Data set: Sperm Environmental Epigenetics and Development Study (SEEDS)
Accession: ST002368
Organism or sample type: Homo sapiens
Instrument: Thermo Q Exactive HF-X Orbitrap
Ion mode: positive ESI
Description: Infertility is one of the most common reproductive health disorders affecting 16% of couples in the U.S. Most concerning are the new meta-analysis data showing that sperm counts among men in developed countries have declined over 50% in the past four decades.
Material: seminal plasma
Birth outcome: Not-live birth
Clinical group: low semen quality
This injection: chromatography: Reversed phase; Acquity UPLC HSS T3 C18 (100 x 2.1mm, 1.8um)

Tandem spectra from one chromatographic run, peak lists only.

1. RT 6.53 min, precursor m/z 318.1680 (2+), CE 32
> 84.0443[27]
> 110.0716[92]
> 156.0770[68]
> 176.0821[29]
> 221.1031[58]
> 249.0984[96]
> 267.1088[100]
> 267.1707[29]
> 285.1206[16]
> 291.1514[23]
> 297.1846[66]
> 300.1587[20]
> 315.1975[60]
> 333.2075[20]

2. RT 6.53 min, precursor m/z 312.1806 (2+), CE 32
> 84.0813[45]
> 85.0287[40]
> 112.1125[36]
> 226.1530[37]
> 249.1540[33]
> 258.1599[77]
> 264.1560[57]
> 270.1594[100]
> 270.6620[36]
> 280.1746[32]
> 288.6953[62]
> 299.0612[70]
> 303.1755[41]
> 479.3148[48]

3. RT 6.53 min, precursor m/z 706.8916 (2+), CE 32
> 129.1024[50]
> 130.0500[8]
> 147.0766[12]
> 186.1239[6]
> 216.0975[6]
> 240.1346[9]
> 260.1603[5]
> 565.2986[7]
> 583.3090[10]
> 660.3683[4]
> 682.3779[7]
> 706.8935[100]
> 731.4063[8]
> 830.4761[4]

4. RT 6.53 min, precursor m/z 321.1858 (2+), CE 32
> 81.0698[23]
> 84.0807[27]
> 85.0284[31]
> 223.0276[41]
> 258.1604[45]
> 261.1532[24]
> 264.1599[39]
> 270.1611[100]
> 270.6630[37]
> 279.1636[80]
> 279.6653[30]
> 294.1688[31]
> 303.1758[22]
> 461.2959[25]

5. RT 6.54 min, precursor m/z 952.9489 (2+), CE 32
> 186.0775[3]
> 201.1240[6]
> 253.0908[5]
> 802.0729[9]
> 802.4079[7]
> 845.9026[5]
> 846.4094[3]
> 856.0870[11]
> 856.4305[6]
> 944.4260[4]
> 952.9383[100]
> 1096.5425[4]
> 1101.0605[7]
> 1101.5752[4]

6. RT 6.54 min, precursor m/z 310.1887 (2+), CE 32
> 81.0700[25]
> 84.0439[20]
> 84.0809[32]
> 110.0718[58]
> 130.0503[56]
> 136.0760[93]
> 147.0763[100]
> 256.1788[20]
> 264.1837[34]
> 278.1783[20]
> 278.6736[20]
> 287.1854[94]
> 287.6873[26]
> 288.1953[20]

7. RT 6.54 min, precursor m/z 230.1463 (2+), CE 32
> 72.8566[8]
> 84.0810[21]
> 86.0967[24]
> 87.0991[9]
> 116.0708[29]
> 117.0751[15]
> 184.0765[10]
> 190.1414[19]
> 201.3302[9]
> 221.1420[100]
> 221.6448[29]
> 302.7800[9]
> 424.2544[11]
> 430.3152[9]

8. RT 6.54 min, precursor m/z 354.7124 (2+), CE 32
> 84.0450[15]
> 84.0810[15]
> 86.0962[16]
> 110.0716[21]
> 197.1288[14]
> 243.1344[12]
> 256.1863[14]
> 256.6835[12]
> 265.1901[28]
> 288.1948[100]
> 288.6942[25]
> 345.7049[23]
> 346.1998[12]
> 354.7110[39]

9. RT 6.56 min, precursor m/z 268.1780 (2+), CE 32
> 107.0493[5]
> 108.0527[6]
> 110.0717[11]
> 213.1663[3]
> 223.0273[7]
> 227.1649[6]
> 236.1704[28]
> 236.6709[7]
> 240.0027[6]
> 245.1756[100]
> 245.6771[25]
> 268.1786[41]
> 362.2692[3]
> 380.2809[3]

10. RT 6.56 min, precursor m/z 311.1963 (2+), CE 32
> 69.0700[10]
> 110.0715[15]
> 247.1812[6]
> 256.1859[31]
> 256.6853[12]
> 265.1912[35]
> 265.6924[11]
> 279.1884[23]
> 279.6879[9]
> 288.1938[76]
> 288.6956[27]
> 302.1907[13]
> 311.1972[100]
> 334.2374[4]

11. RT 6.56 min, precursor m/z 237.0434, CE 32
> 56.9650[12]
> 73.0469[15]
> 89.0418[4]
> 91.0574[5]
> 107.0523[9]
> 192.9635[4]
> 205.0170[21]
> 206.9791[3]
> 207.0321[5]
> 207.0705[15]
> 222.9737[4]
> 223.0264[100]
> 223.0654[56]
> 225.0812[4]

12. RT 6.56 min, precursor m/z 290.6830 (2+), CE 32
> 56.0497[5]
> 74.0603[13]
> 84.0443[5]
> 84.0811[10]
> 218.8683[10]
> 241.6746[4]
> 249.6714[13]
> 263.6670[6]
> 272.6721[48]
> 273.1749[14]
> 281.6779[100]
> 282.1785[23]
> 461.3041[6]
> 479.3092[6]

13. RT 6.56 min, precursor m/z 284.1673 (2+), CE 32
> 60.0448[100]
> 84.0813[40]
> 95.0850[43]
> 110.0716[52]
> 188.0692[35]
> 191.9871[34]
> 194.0025[56]
> 257.1513[95]
> 266.1610[85]
> 274.6705[62]
> 275.1634[75]
> 275.6770[40]
> 461.3014[60]
> 479.3100[36]

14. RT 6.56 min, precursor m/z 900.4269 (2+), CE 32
> 209.1399[9]
> 237.1294[8]
> 253.0929[5]
> 384.1656[4]
> 402.1770[17]
> 590.3408[7]
> 768.3771[6]
> 768.8601[4]
> 842.4295[9]
> 891.4164[7]
> 891.9137[7]
> 900.4204[100]
> 1299.6146[7]
> 1398.7157[4]

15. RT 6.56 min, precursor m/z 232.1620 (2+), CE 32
> 84.0816[60]
> 85.0286[80]
> 86.0966[23]
> 143.0706[45]
> 174.1225[47]
> 183.9128[88]
> 188.1175[100]
> 192.1562[23]
> 199.9449[30]
> 201.1596[24]
> 214.1494[48]
> 217.9533[40]
> 223.1560[64]
> 391.2654[29]

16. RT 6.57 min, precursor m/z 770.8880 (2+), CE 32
> 110.0715[100]
> 111.0752[5]
> 120.0814[6]
> 129.0672[6]
> 129.1018[21]
> 132.1017[7]
> 136.0756[13]
> 156.0769[8]
> 164.1186[6]
> 209.1412[13]
> 237.1265[14]
> 245.1857[5]
> 402.1779[14]
> 759.3565[6]

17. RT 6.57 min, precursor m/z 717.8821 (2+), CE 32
> 101.0706[9]
> 110.0718[36]
> 126.0550[7]
> 129.1022[33]
> 130.0504[6]
> 136.0759[9]
> 147.0768[8]
> 185.1665[10]
> 201.1243[8]
> 696.3513[5]
> 704.0449[5]
> 717.8849[100]
> 753.3835[6]
> 852.4536[6]

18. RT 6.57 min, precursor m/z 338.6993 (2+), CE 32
> 110.0715[23]
> 255.1781[31]
> 264.1835[21]
> 278.1803[27]
> 287.1862[94]
> 287.6879[29]
> 293.1869[15]
> 301.1839[16]
> 310.1886[100]
> 310.6902[40]
> 315.6961[23]
> 320.1556[15]
> 329.6945[23]
> 338.6985[85]

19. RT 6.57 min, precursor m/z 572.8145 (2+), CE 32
> 84.0445[86]
> 84.0807[27]
> 86.0965[100]
> 101.0709[28]
> 110.0715[84]
> 126.0558[15]
> 129.1022[44]
> 131.1178[33]
> 201.1239[31]
> 225.1262[14]
> 242.1494[32]
> 332.1934[13]
> 563.8059[17]
> 903.4846[38]

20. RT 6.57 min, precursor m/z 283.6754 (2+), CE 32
> 60.0446[43]
> 110.0716[44]
> 194.0039[24]
> 205.0195[25]
> 223.0278[100]
> 241.0384[45]
> 257.1526[33]
> 266.1584[50]
> 274.1685[23]
> 274.6707[37]
> 275.1661[32]
> 301.0596[25]
> 461.3049[37]
> 479.3077[25]

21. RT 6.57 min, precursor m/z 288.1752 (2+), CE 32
> 81.0699[100]
> 84.0445[29]
> 84.0808[31]
> 88.0390[33]
> 99.0801[74]
> 110.0713[38]
> 205.0722[80]
> 226.6490[74]
> 228.1590[39]
> 256.1829[46]
> 265.1902[58]
> 415.2949[43]
> 459.2213[62]
> 461.2991[41]

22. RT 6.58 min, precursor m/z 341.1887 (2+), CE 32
> 84.0808[48]
> 86.0962[40]
> 87.0553[82]
> 110.0715[43]
> 156.0782[90]
> 198.0911[48]
> 201.1244[89]
> 261.6521[100]
> 262.1515[35]
> 270.6573[73]
> 279.6632[41]
> 293.6601[47]
> 302.6650[54]
> 332.6757[34]

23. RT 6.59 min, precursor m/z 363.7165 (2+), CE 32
> 70.0654[36]
> 84.0445[27]
> 84.0810[23]
> 86.0964[28]
> 87.0553[46]
> 110.0716[23]
> 116.0706[100]
> 132.0771[43]
> 239.1505[24]
> 263.1020[25]
> 346.2001[24]
> 346.6919[25]
> 385.2554[49]
> 484.3223[46]

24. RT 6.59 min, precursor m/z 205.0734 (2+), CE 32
> 84.0444[17]
> 84.9596[8]
> 127.9561[12]
> 145.9669[22]
> 149.0238[14]
> 159.9461[13]
> 163.9767[7]
> 172.9866[30]
> 177.9567[27]
> 187.0025[13]
> 187.1127[7]
> 190.9964[100]
> 191.9718[30]
> 223.0243[8]

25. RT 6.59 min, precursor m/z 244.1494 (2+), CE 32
> 61.0221[10]
> 70.0649[17]
> 84.0805[11]
> 86.0955[13]
> 121.7148[8]
> 181.9165[10]
> 184.1163[14]
> 185.9099[14]
> 198.1314[10]
> 226.0690[100]
> 229.9259[17]
> 235.1439[85]
> 235.6436[15]

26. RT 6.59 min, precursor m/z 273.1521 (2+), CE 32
> 81.0701[28]
> 85.0285[100]
> 86.0320[36]
> 99.0804[15]
> 110.0713[28]
> 156.0773[28]
> 202.9108[19]
> 213.1019[28]
> 214.1156[50]
> 255.1414[57]
> 255.6418[14]
> 258.9006[35]
> 264.1465[47]
> 264.6500[14]

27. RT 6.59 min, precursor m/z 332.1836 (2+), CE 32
> 87.0552[22]
> 110.0714[31]
> 248.1697[50]
> 252.6482[25]
> 261.6524[27]
> 271.1733[40]
> 280.1784[92]
> 280.6794[32]
> 293.6624[22]
> 294.1714[25]
> 303.1808[100]
> 303.6821[34]
> 308.6879[25]
> 322.6879[24]

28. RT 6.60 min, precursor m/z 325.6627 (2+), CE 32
> 84.0445[23]
> 84.0810[60]
> 86.0969[42]
> 107.0492[24]
> 110.0714[41]
> 116.0705[70]
> 123.0449[33]
> 137.0465[100]
> 165.0547[29]
> 284.6497[57]
> 293.6532[38]
> 303.1718[42]
> 307.6587[63]
> 316.6710[41]

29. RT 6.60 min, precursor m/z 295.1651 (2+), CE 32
> 150.0776[100]
> 236.8784[1]
> 250.8931[1]

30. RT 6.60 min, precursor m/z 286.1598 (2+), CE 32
> 58.6246[27]
> 70.0654[35]
> 74.0599[56]
> 78.7918[29]
> 84.0450[39]
> 99.0438[40]
> 120.0645[36]
> 130.0506[34]
> 159.1127[75]
> 189.0663[35]
> 268.1478[35]
> 277.1535[100]
> 277.6566[30]
> 385.2589[47]

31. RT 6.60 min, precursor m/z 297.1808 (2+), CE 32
> 81.0699[5]
> 87.0554[5]
> 226.6491[20]
> 227.1505[5]
> 235.6543[7]
> 258.6568[7]
> 261.1508[5]
> 265.0193[5]
> 266.9966[4]
> 281.0512[18]
> 283.0308[20]
> 299.0617[100]
> 300.0624[7]
> 479.3139[5]

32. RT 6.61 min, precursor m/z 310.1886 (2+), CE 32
> 69.0701[9]
> 110.0715[22]
> 246.1734[6]
> 255.1781[31]
> 255.6764[13]
> 264.1830[31]
> 264.6844[10]
> 278.1809[32]
> 278.6805[13]
> 287.1859[92]
> 287.6873[30]
> 301.1832[14]
> 310.1895[100]
> 332.2206[5]

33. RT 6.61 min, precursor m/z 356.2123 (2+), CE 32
> 56.0500[23]
> 74.0602[100]
> 84.0444[57]
> 140.0712[15]
> 203.1027[40]
> 231.0972[18]
> 347.2047[22]
> 356.2148[43]
> 436.3057[26]
> 481.3269[84]
> 482.3333[21]
> 592.3544[16]
> 610.3703[57]
> 611.3639[19]

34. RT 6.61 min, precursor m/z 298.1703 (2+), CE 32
> 81.0701[37]
> 95.0856[16]
> 99.0807[22]
> 114.1024[19]
> 227.1506[24]
> 236.1559[16]
> 271.1554[32]
> 280.1602[92]
> 280.6619[28]
> 282.0519[20]
> 284.0312[15]
> 289.1662[48]
> 289.6654[16]
> 300.0626[100]

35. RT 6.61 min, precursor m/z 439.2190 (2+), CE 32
> 84.0444[43]
> 84.0806[46]
> 88.0393[100]
> 110.0715[90]
> 129.1020[33]
> 133.0604[57]
> 156.0784[42]
> 297.1866[23]
> 315.1977[32]
> 333.2046[22]
> 421.7048[28]
> 461.2933[30]
> 506.2865[24]
> 617.3261[28]

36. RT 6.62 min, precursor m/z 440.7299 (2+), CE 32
> 84.0810[37]
> 86.0965[40]
> 110.0716[100]
> 112.1122[32]
> 114.0556[19]
> 120.0812[20]
> 129.1026[23]
> 156.0781[20]
> 227.1391[96]
> 255.1354[18]
> 284.1733[18]
> 418.7353[59]
> 419.2354[23]
> 582.3372[29]

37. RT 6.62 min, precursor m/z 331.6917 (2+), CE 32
> 84.0811[27]
> 87.0557[15]
> 110.0715[40]
> 248.1710[54]
> 257.1783[17]
> 271.1745[33]
> 280.1788[85]
> 280.6814[27]
> 294.1769[23]
> 303.1797[100]
> 303.6848[38]
> 308.6906[30]
> 322.6856[22]
> 331.6913[59]

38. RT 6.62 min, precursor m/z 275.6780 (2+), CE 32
> 55.0542[4]
> 84.0809[16]
> 199.6259[5]
> 201.6231[10]
> 208.6318[8]
> 216.1381[5]
> 222.6283[6]
> 230.1387[5]
> 234.6647[17]
> 235.1638[6]
> 257.6674[88]
> 258.1707[28]
> 266.6727[100]
> 267.1740[29]

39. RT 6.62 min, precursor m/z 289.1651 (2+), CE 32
> 70.0656[24]
> 81.0701[24]
> 95.0857[16]
> 114.1034[26]
> 146.0982[21]
> 249.1597[24]
> 257.1580[19]
> 258.1653[15]
> 266.1622[16]
> 271.1556[49]
> 271.6565[16]
> 280.1599[100]
> 280.6649[30]
> 289.1670[82]

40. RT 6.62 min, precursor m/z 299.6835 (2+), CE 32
> 81.0698[20]
> 84.0809[42]
> 110.0713[41]
> 253.1654[18]
> 265.0201[12]
> 267.0085[15]
> 281.0488[100]
> 281.1599[14]
> 282.0516[31]
> 283.0384[60]
> 285.0266[40]
> 290.6790[16]
> 299.6851[16]
> 302.0612[44]

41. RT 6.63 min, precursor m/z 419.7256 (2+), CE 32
> 70.0648[16]
> 84.0446[40]
> 84.0809[37]
> 86.0968[24]
> 110.0714[100]
> 120.0812[21]
> 129.1026[29]
> 136.0766[45]
> 156.0765[18]
> 165.0560[19]
> 182.0834[12]
> 231.1127[13]
> 313.1829[12]
> 410.2163[16]

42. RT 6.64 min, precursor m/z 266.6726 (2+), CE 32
> 55.0543[6]
> 84.0807[18]
> 120.0815[14]
> 168.1385[7]
> 201.6232[14]
> 208.6311[10]
> 222.6290[8]
> 225.6587[6]
> 234.6643[21]
> 235.1636[7]
> 248.6637[7]
> 257.6673[100]
> 258.1692[27]
> 266.6724[83]

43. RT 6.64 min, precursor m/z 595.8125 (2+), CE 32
> 84.0445[78]
> 101.0711[48]
> 110.0717[41]
> 136.0758[87]
> 165.0547[45]
> 182.0814[100]
> 239.1506[86]
> 256.1771[63]
> 293.1132[88]
> 369.2617[40]
> 505.2751[39]
> 681.4030[55]
> 752.4430[44]
> 880.5010[60]

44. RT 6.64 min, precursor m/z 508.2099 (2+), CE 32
> 84.0445[14]
> 84.0809[12]
> 86.0964[32]
> 88.0397[12]
> 102.0549[17]
> 110.0715[65]
> 120.0655[27]
> 129.1025[15]
> 130.0659[15]
> 156.0768[14]
> 201.1237[100]
> 253.0926[15]
> 332.1922[14]
> 787.3013[14]

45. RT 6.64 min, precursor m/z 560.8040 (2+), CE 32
> 84.0445[36]
> 84.0809[31]
> 86.0965[100]
> 110.0716[62]
> 129.1023[54]
> 136.0756[38]
> 185.1652[21]
> 197.1298[20]
> 215.1393[91]
> 243.1370[74]
> 338.2087[21]
> 356.2201[23]
> 666.3213[44]
> 765.3901[20]

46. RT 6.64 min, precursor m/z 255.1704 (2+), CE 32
> 81.0700[13]
> 114.1027[20]
> 168.1258[12]
> 215.1664[33]
> 224.1702[16]
> 225.0433[10]
> 228.1543[22]
> 236.6533[15]
> 237.1604[100]
> 237.6582[21]
> 240.9376[10]
> 241.0370[12]
> 245.6586[15]
> 246.1669[40]

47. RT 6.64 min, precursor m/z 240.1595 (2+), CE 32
> 71.0489[9]
> 81.0698[16]
> 84.0810[28]
> 129.0665[9]
> 144.1097[13]
> 173.1120[13]
> 181.9175[19]
> 200.1538[59]
> 200.6566[12]
> 222.1495[100]
> 222.6505[23]
> 226.0464[17]
> 227.0228[13]
> 231.1534[30]

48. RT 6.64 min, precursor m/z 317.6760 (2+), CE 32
> 84.0443[24]
> 84.0806[28]
> 85.0279[25]
> 110.0714[100]
> 156.0768[73]
> 249.0972[32]
> 266.1637[27]
> 290.1423[22]
> 295.6983[27]
> 297.1864[25]
> 299.2076[22]
> 308.1554[22]
> 308.6632[35]
> 317.6775[48]

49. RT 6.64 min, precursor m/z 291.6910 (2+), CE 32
> 74.0599[17]
> 81.0697[12]
> 84.0805[30]
> 110.0713[12]
> 215.6396[15]
> 218.8682[40]
> 219.8697[21]
> 250.6775[16]
> 251.1811[11]
> 261.8878[21]
> 273.6772[31]
> 277.9220[23]
> 282.6852[100]
> 283.1878[24]

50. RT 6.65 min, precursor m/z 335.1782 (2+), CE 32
> 107.0497[30]
> 110.0715[74]
> 119.0494[43]
> 123.0442[73]
> 147.0443[55]
> 156.0770[63]
> 165.0549[80]
> 294.1658[49]
> 303.1702[73]
> 314.2115[30]
> 317.1631[37]
> 326.1736[100]
> 326.6738[40]
> 332.2226[43]

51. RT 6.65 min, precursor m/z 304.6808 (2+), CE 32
> 81.0702[45]
> 84.0444[63]
> 84.0808[72]
> 110.0718[30]
> 130.0506[75]
> 218.8696[33]
> 240.6744[30]
> 249.6753[37]
> 263.1754[36]
> 272.1831[64]
> 272.6852[54]
> 281.1860[100]
> 281.6883[32]
> 295.6780[66]

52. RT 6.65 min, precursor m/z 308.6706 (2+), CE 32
> 81.0699[29]
> 84.0440[29]
> 84.0806[55]
> 110.0720[100]
> 130.0861[22]
> 190.8741[24]
> 208.8838[27]
> 218.8674[32]
> 262.8927[46]
> 281.1389[23]
> 286.1752[30]
> 290.1422[29]
> 291.1513[56]
> 300.1632[28]

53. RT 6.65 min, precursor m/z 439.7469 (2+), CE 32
> 84.0441[25]
> 84.0809[65]
> 86.0961[12]
> 88.0391[21]
> 110.0714[38]
> 129.1023[52]
> 240.1376[9]
> 355.7104[18]
> 430.7418[18]
> 431.2437[11]
> 439.7459[100]
> 443.2878[16]
> 461.2986[48]
> 617.3496[10]

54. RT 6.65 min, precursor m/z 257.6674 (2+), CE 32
> 84.0805[16]
> 84.9593[16]
> 110.0720[14]
> 182.9099[11]
> 196.9239[12]
> 198.9017[10]
> 200.9194[13]
> 212.1294[11]
> 216.9126[15]
> 224.9202[24]
> 242.9289[100]
> 243.0155[12]
> 243.9363[12]
> 257.6696[51]

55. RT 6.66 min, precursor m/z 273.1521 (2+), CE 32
> 81.0699[100]
> 99.0807[69]
> 110.0713[67]
> 156.0767[76]
> 202.9124[47]
> 213.0961[53]
> 232.1420[26]
> 241.1439[22]
> 255.1407[92]
> 258.9012[74]
> 264.1483[85]
> 264.6501[34]
> 315.1970[26]
> 429.2100[34]

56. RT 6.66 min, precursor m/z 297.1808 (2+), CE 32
> 81.0699[5]
> 84.0807[4]
> 87.0553[5]
> 226.6489[8]
> 227.1511[3]
> 258.6574[3]
> 261.1495[3]
> 265.0196[6]
> 267.0004[3]
> 279.1632[3]
> 281.0513[19]
> 283.0306[19]
> 299.0617[100]
> 300.0613[8]

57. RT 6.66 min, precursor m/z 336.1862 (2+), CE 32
> 110.0716[77]
> 119.0492[26]
> 123.0443[45]
> 147.0440[28]
> 156.0769[61]
> 165.0548[49]
> 272.1706[37]
> 281.1755[51]
> 295.1726[32]
> 304.1783[94]
> 304.6793[36]
> 327.1810[100]
> 327.6828[32]
> 334.2366[23]

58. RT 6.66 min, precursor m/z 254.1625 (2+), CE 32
> 81.0699[54]
> 99.0807[34]
> 114.1030[62]
> 158.1135[25]
> 167.1185[23]
> 180.1080[24]
> 214.1578[44]
> 223.1611[24]
> 236.1536[69]
> 245.1576[100]
> 245.6579[21]
> 254.1650[44]
> 288.1940[26]
> 347.2419[20]

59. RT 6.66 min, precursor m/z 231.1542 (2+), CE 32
> 55.0546[15]
> 84.0810[49]
> 144.1106[32]
> 151.1179[14]
> 165.1153[15]
> 166.1040[26]
> 173.1129[19]
> 200.1542[65]
> 200.6561[14]
> 217.0302[16]
> 221.6421[41]
> 222.1490[100]
> 222.6503[28]
> 382.2742[14]

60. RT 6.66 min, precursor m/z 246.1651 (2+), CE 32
> 70.0648[14]
> 114.1036[16]
> 183.9128[100]
> 185.9278[14]
> 199.9438[36]
> 201.9237[24]
> 203.9381[14]
> 213.9600[34]
> 215.1644[19]
> 217.9543[48]
> 231.9688[26]
> 237.1596[67]
> 237.6621[16]
> 246.1683[20]
